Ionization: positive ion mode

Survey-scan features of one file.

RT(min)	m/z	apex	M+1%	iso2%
2.80	404.123	3.4e1	-	-
2.80	111.983	6.1e0	-	-
2.81	242.139	1.1e1	-	-
2.82	141.964	4.2e1	-	-
2.82	101.051	5.1e0	-	-
2.83	114.976	1.3e1	-	-
2.84	111.022	1.8e1	-	-
2.84	112.018	5.1e0	-	-
2.85	110.020	6.1e0	-	-
2.86	346.173	7.1e0	-	-
2.87	233.145	3.7e1	-	-
2.87	159.030	2.1e1	-	-
2.89	112.957	1.0e1	-	-
2.89	159.965	7.4e0	-	-
2.89	130.011	7.1e0	-	-
2.89	193.927	6.7e0	-	-
2.91	231.170	2.2e1	-	-
2.92	100.511	1.1e1	-	-
2.93	363.150	2.4e1	-	-
2.94	141.960	3.7e1	-	-
2.94	229.144	9.7e0	-	-
2.95	318.145	9.5e0	-	-
2.97	171.988	7.1e0	-	-
2.98	229.150	1.4e1	-	-
2.98	102.097	1.1e1	-	-
3.02	128.954	4.5e1	-	-
3.02	114.972	1.2e1	-	-
3.04	186.951	2.5e1	-	-
3.04	111.027	2.1e1	-	-
3.04	499.079	1.8e1	-	-
3.04	137.068	5.1e0	-	-
3.04	261.125	3.0e1	-	-
3.07	158.002	1.1e1	-	-
3.07	139.964	6.1e0	-	-
3.09	502.083	1.1e1	-	-
3.09	100.514	6.1e0	-	-
3.09	116.076	8.1e0	-	-
3.09	112.022	7.6e0	-	-
3.10	112.015	8.4e0	-	-
3.10	230.156	7.0e0	-	-
3.11	112.961	1.1e1	-	-
3.12	145.935	1.0e1	-	-
3.13	169.972	1.2e1	-	-
3.14	157.074	1.2e1	-	-
3.14	159.969	9.1e0	-	-
3.14	202.945	5.1e0	-	-
3.15	112.957	7.1e0	-	-
3.15	116.071	7.1e0	-	-
3.15	102.089	6.1e0	-	-
3.17	158.005	1.2e1	-	-
3.19	186.954	2.4e1	-	-
3.20	112.965	1.3e1	-	-
3.20	130.969	5.2e1	-	-
3.23	209.086	2.1e1	-	-
3.23	111.993	1.1e1	-	-
3.23	142.958	6.1e0	-	-
3.24	165.048	8.1e0	-	-
3.25	307.153	4.4e1	-	-
3.26	117.967	7.1e0	-	-
3.29	111.024	2.9e1	-	-
3.30	112.959	1.5e1	-	-
3.32	128.955	3.8e1	-	-
3.32	115.969	1.2e1	-	-
3.34	141.962	3.7e1	-	-
3.34	145.933	1.1e1	-	-
3.34	114.967	7.1e0	-	-
3.37	573.206	1.8e1	-	-
3.40	599.111	1.3e1	-	-
3.40	154.994	1.3e1	-	-
3.40	139.020	1.0e1	-	-
3.43	142.965	7.1e0	-	-
3.45	186.956	2.8e1	-	-
3.45	102.097	1.0e1	-	-
3.47	147.050	3.0e1	-	-
3.47	110.020	1.1e1	-	-
3.48	787.163	1.7e1	-	-
3.49	693.014	2.4e1	-	-
3.50	111.987	1.4e1	-	-
3.52	611.116	2.9e1	-	-
3.52	117.945	7.1e0	-	-
3.53	186.954	2.4e1	-	-
3.53	612.100	1.5e1	-	-
3.53	110.020	1.2e1	-	-
3.53	185.975	5.1e0	-	-
3.53	129.041	9.4e0	-	-
3.57	111.025	2.8e1	-	-
3.58	117.091	8.8e0	-	-
3.59	158.002	1.6e1	-	-
3.59	112.019	1.1e1	-	-
3.60	436.152	4.3e1	-	-
3.62	141.958	3.2e1	-	-
3.63	584.123	5.6e1	-	-
3.63	1161.188	4.8e1	-	-
3.63	693.018	4.7e1	-	-
3.63	607.556	2.2e1	-	-
3.63	597.085	1.1e1	-	-
3.64	128.954	4.4e1	-	-
3.65	169.976	9.1e0	-	-
3.67	178.050	8.4e0	-	-
3.67	117.939	8.1e0	-	-
3.67	154.992	8.1e0	-	-
3.68	100.513	6.5e0	-	-
3.69	114.972	1.7e1	-	-
3.71	111.023	3.2e1	-	-
3.71	172.002	8.1e0	-	-
3.72	110.023	9.1e0	-	-
3.73	147.046	2.3e1	-	-
3.75	241.870	5.8e0	-	-
3.75	139.994	5.7e0	-	-
3.77	115.967	1.0e1	-	-
3.77	112.962	8.1e0	-	-
3.77	102.087	5.1e0	-	-
3.79	145.933	1.2e1	-	-
3.80	158.002	1.2e1	-	-
3.80	112.018	8.1e0	-	-
3.81	1215.110	5.5e1	-	-
3.82	597.098	3.8e1	-	-
3.82	338.531	2.3e1	-	-
3.82	600.561	6.8e0	-	-
3.83	635.012	3.4e1	-	-
3.83	607.556	3.2e1	-	-
3.83	680.021	3.2e1	-	-
3.84	159.966	6.1e0	-	-
3.85	393.185	2.4e1	-	-
3.86	141.963	3.7e1	-	-
3.86	171.988	8.1e0	-	-
3.86	182.962	6.4e0	-	-
3.86	406.143	3.2e1	-	-
3.86	186.952	2.0e1	-	-
3.87	408.149	2.5e1	-	-
3.88	584.099	5.6e1	-	-
3.88	338.527	1.8e1	-	-
3.88	115.971	8.1e0	-	-
3.89	338.032	5.8e0	-	-
3.91	101.050	5.1e0	-	-
3.92	568.139	3.6e1	-	-
3.92	303.994	1.7e1	-	-
3.92	900.586	8.1e0	-	-
3.93	411.177	3.6e1	-	-
3.94	114.970	1.2e1	-	-
3.96	130.967	3.9e1	-	-
3.96	609.095	3.1e1	-	-
3.96	333.014	5.1e0	-	-
3.97	787.143	1.3e1	-	-
3.99	640.221	1.6e1	-	-
4.00	128.954	4.7e1	-	-
4.00	728.140	2.7e1	-	-
4.00	130.009	7.1e0	-	-
4.01	114.976	8.1e0	-	-
4.02	581.110	5.1e1	-	-
4.02	111.025	2.9e1	-	-
4.02	597.104	1.3e1	-	-
4.02	102.024	1.1e1	-	-
4.03	779.120	9.8e0	-	-
4.03	130.970	4.4e1	-	-
4.03	209.155	3.0e1	-	-
4.03	411.176	2.7e1	-	-
4.03	353.033	2.5e1	-	-
4.03	191.140	2.4e1	-	-
4.03	156.966	6.1e0	-	-
4.04	435.947	3.6e1	-	-
4.06	653.249	2.7e1	-	-
4.06	432.257	2.3e1	-	-
4.06	112.969	6.1e0	-	-
4.08	1747.185	4.5e1	-	-
4.08	331.532	1.0e1	-	-
4.08	665.028	5.4e1	-	-
4.08	310.020	2.2e1	-	-
4.10	957.047	5.3e1	-	-
4.10	579.093	5.1e0	-	-
4.11	729.151	9.1e0	-	-
4.12	112.955	6.1e0	-	-
4.12	100.515	6.1e0	-	-
4.13	433.986	5.1e1	-	-
4.13	612.123	2.8e1	-	-
4.14	448.066	3.7e1	-	-
4.14	186.956	2.5e1	-	-
4.15	115.968	1.2e1	-	-
4.16	113.969	4.6e1	-	-
4.17	618.020	5.5e1	-	-
4.18	603.043	2.7e1	-	-
4.18	310.026	2.6e1	-	-
4.18	303.125	2.5e1	-	-
4.18	330.533	2.4e1	-	-
4.18	592.560	1.8e1	-	-
4.18	957.056	1.5e1	-	-
4.18	620.032	1.5e1	-	-
4.19	664.021	4.4e1	-	-
4.19	110.021	1.3e1	-	-
4.19	549.113	1.0e1	-	-
4.19	128.957	3.6e1	-	-
4.19	112.016	9.4e0	-	-
4.19	570.367	9.1e0	-	-
4.21	159.108	1.8e1	-	-
4.21	579.118	1.0e1	-	-
4.22	112.955	1.1e1	-	-
4.22	169.976	1.1e1	-	-
4.23	186.957	2.5e1	-	-
4.24	611.108	2.3e1	-	-
4.24	757.137	1.2e1	-	-
4.24	130.009	7.1e0	-	-
4.25	159.967	8.5e0	-	-
4.27	114.978	9.1e0	-	-
4.28	111.020	2.6e1	-	-
4.29	141.957	2.6e1	-	-
4.30	117.962	6.1e0	-	-
4.30	1212.180	2.8e1	-	-
4.30	1244.119	2.6e1	-	-
4.30	633.055	2.3e1	-	-
4.30	449.082	1.6e1	-	-
4.33	111.989	1.9e1	-	-
4.35	130.970	5.4e1	-	-
4.35	145.931	1.4e1	-	-
4.35	208.945	5.1e0	-	-
4.37	139.979	1.5e1	-	-
4.38	112.023	1.4e1	-	-
4.38	110.021	1.3e1	-	-
4.39	112.018	1.3e1	-	-
4.40	141.962	4.1e1	-	-
4.40	520.299	3.2e1	-	-
4.40	741.134	2.1e1	-	-
4.40	145.934	1.4e1	-	-
4.40	114.974	9.1e0	-	-
4.40	143.042	7.1e0	-	-
4.41	566.115	2.8e1	-	-
4.41	130.008	5.2e0	-	-
4.42	756.139	2.7e1	-	-
4.44	463.087	4.5e1	-	-
4.44	648.104	4.1e1	-	-
4.44	771.144	3.6e1	-	-
4.44	664.034	2.7e1	-	-
4.45	679.037	5.2e1	-	-
4.45	819.129	3.8e1	-	-
4.45	802.107	1.5e1	-	-
4.45	177.041	1.1e1	-	-
4.45	156.975	7.1e0	-	-
4.46	577.117	2.5e1	-	-
4.46	186.951	2.2e1	-	-
4.48	112.962	1.3e1	-	-
4.49	580.124	1.4e1	-	-
4.50	737.357	1.4e1	-	-
4.50	110.022	1.3e1	-	-
4.50	401.122	6.1e0	-	-
4.52	496.183	2.2e1	-	-
4.52	155.034	9.6e0	-	-
4.52	171.988	7.1e0	-	-
4.52	159.962	7.1e0	-	-
4.53	771.140	1.9e1	-	-
4.55	653.090	5.3e1	-	-
4.55	564.321	3.1e1	-	-
4.55	706.085	1.1e1	-	-
4.55	156.965	1.0e1	-	-
4.55	147.049	6.1e0	-	-
4.56	705.074	1.0e1	-	-
4.57	596.128	4.4e1	-	-
4.57	577.107	2.7e1	-	-
4.57	455.068	1.4e1	-	-
4.57	112.964	1.2e1	-	-
4.57	617.112	8.1e0	-	-
4.58	423.103	1.3e1	-	-
4.59	102.096	8.7e0	-	-
4.59	241.876	5.1e0	-	-
4.59	101.051	5.1e0	-	-
4.60	757.127	4.8e1	-	-
4.61	787.135	3.0e1	-	-
4.62	139.024	1.0e1	-	-
4.62	117.936	9.1e0	-	-
4.62	578.095	9.1e0	-	-
4.63	186.955	3.5e1	-	-
4.64	157.039	6.1e0	-	-
4.65	128.951	3.4e1	-	-
4.65	159.956	7.1e0	-	-
4.66	538.185	5.1e1	-	-
4.66	233.073	2.4e1	-	-
4.66	611.102	1.7e1	-	-
4.67	340.054	2.0e1	-	-
4.67	112.020	1.2e1	-	-
4.67	139.021	7.1e0	-	-
4.68	468.198	3.3e1	-	-
4.68	521.141	2.4e1	-	-
4.68	594.095	1.5e1	-	-
4.68	100.510	7.1e0	-	-
4.68	340.116	8.8e0	-	-
4.71	522.173	8.1e0	-	-
4.71	143.959	7.1e0	-	-
4.73	575.125	5.1e0	-	-
4.74	102.098	1.2e1	-	-
4.77	655.143	4.2e1	-	-
4.79	480.085	2.3e1	-	-
4.79	625.130	1.2e1	-	-
4.79	112.018	1.5e1	-	-
4.81	110.020	1.2e1	-	-
4.82	577.110	4.3e1	36	-
4.82	182.979	1.2e1	-	-
4.83	595.120	5.6e1	-	-
4.83	169.978	1.1e1	-	-
4.83	112.022	9.1e0	-	-
4.85	130.009	1.1e1	-	-
4.86	855.077	4.9e1	-	-
4.86	854.068	3.6e1	-	-
4.87	805.151	4.2e1	-	-
4.87	130.968	4.1e1	-	-
4.87	841.070	6.0e0	-	-
4.88	165.053	2.2e1	-	-
4.88	1624.208	1.8e1	-	-
4.88	102.093	9.1e0	-	-
4.90	648.014	3.2e1	-	-
4.90	809.072	2.4e1	-	-
4.90	785.107	2.0e1	-	-
4.90	797.589	1.9e1	-	-
4.90	650.035	1.4e1	-	-
4.90	565.110	1.4e1	-	-
4.90	1596.207	2.0e1	-	-
4.91	413.041	2.3e1	-	-
4.91	747.301	6.1e0	-	-
4.92	130.971	4.7e1	-	-
4.93	677.113	4.6e1	-	-
4.93	509.091	4.3e1	-	-
4.94	111.992	1.8e1	-	-
4.94	171.993	1.1e1	-	-
4.95	145.939	1.1e1	-	-
4.96	128.953	4.8e1	-	-
4.96	171.988	8.1e0	-	-
4.96	100.514	9.1e0	-	-
4.97	225.072	2.0e1	-	-
4.98	273.153	1.2e1	-	-
4.99	110.024	1.0e1	-	-
5.00	130.969	5.2e1	-	-
5.00	495.103	1.9e1	-	-
5.01	154.996	1.3e1	-	-
5.01	169.982	1.1e1	-	-
5.03	671.138	3.4e1	59	-
5.03	594.228	2.3e1	-	-
5.03	112.958	7.6e0	-	-
5.04	569.777	2.6e1	-	-
5.04	110.020	1.3e1	-	-
5.04	591.122	7.0e0	-	-
5.04	139.990	6.1e0	-	-
5.05	115.970	1.0e1	-	-
5.06	661.117	5.1e1	-	-
5.06	493.085	2.1e1	-	-
5.06	565.103	2.1e1	-	-
5.07	331.064	2.6e1	-	-
5.09	139.021	1.0e1	-	-
5.09	131.090	7.1e0	-	-
5.10	186.952	3.5e1	-	-
5.11	127.041	7.1e0	-	-
5.12	307.092	2.9e1	-	-
5.12	111.985	2.0e1	-	-
5.13	177.053	1.2e1	-	-
5.13	114.975	1.1e1	-	-
5.14	112.960	1.2e1	-	-
5.14	171.993	1.1e1	-	-
5.14	258.866	8.1e0	-	-
5.15	351.051	3.8e1	-	-
5.15	569.146	3.6e1	-	-
5.15	788.135	1.9e1	-	-
5.15	112.021	1.6e1	-	-
5.16	595.123	5.5e1	-	-
5.16	596.116	1.8e1	-	-
5.16	110.025	1.1e1	-	-
5.17	128.953	5.3e1	-	-
5.18	801.152	4.9e1	-	-
5.18	111.988	1.6e1	-	-
5.18	793.126	1.1e1	-	-
5.18	156.966	1.1e1	-	-
5.18	130.011	8.1e0	-	-
5.18	102.028	5.1e0	-	-
5.19	639.140	2.8e1	-	-
5.20	141.962	4.1e1	-	-
5.20	799.097	3.2e1	-	-
5.21	158.005	1.7e1	-	-
5.22	115.968	1.8e1	-	-
5.23	434.088	3.3e1	-	-
5.24	209.150	1.4e1	-	-
5.24	114.972	1.3e1	-	-
5.24	435.110	1.1e1	-	-
5.24	117.936	7.8e0	-	-
5.24	779.180	5.1e0	-	-
5.26	111.520	7.1e0	-	-
5.27	105.041	1.6e1	-	-
5.29	100.510	1.1e1	-	-
5.29	420.045	8.1e0	-	-
5.29	877.089	1.8e1	-	-
5.30	111.984	2.0e1	-	-
5.30	843.111	8.8e0	-	-
5.30	565.106	7.1e0	-	-
5.31	1040.090	5.6e1	67	-
5.31	792.521	1.0e1	-	-
5.32	1531.155	4.8e1	61	-
5.32	757.128	4.4e1	-	-
5.32	525.081	3.8e1	-	-
5.32	522.210	2.0e1	-	-
5.32	541.073	1.4e1	-	-
5.32	115.968	1.4e1	-	-
5.32	586.055	7.1e0	-	-
5.32	690.151	5.1e0	-	-
5.33	1009.092	2.5e1	-	-
5.34	301.058	2.4e1	-	-
5.34	956.157	2.5e1	-	-
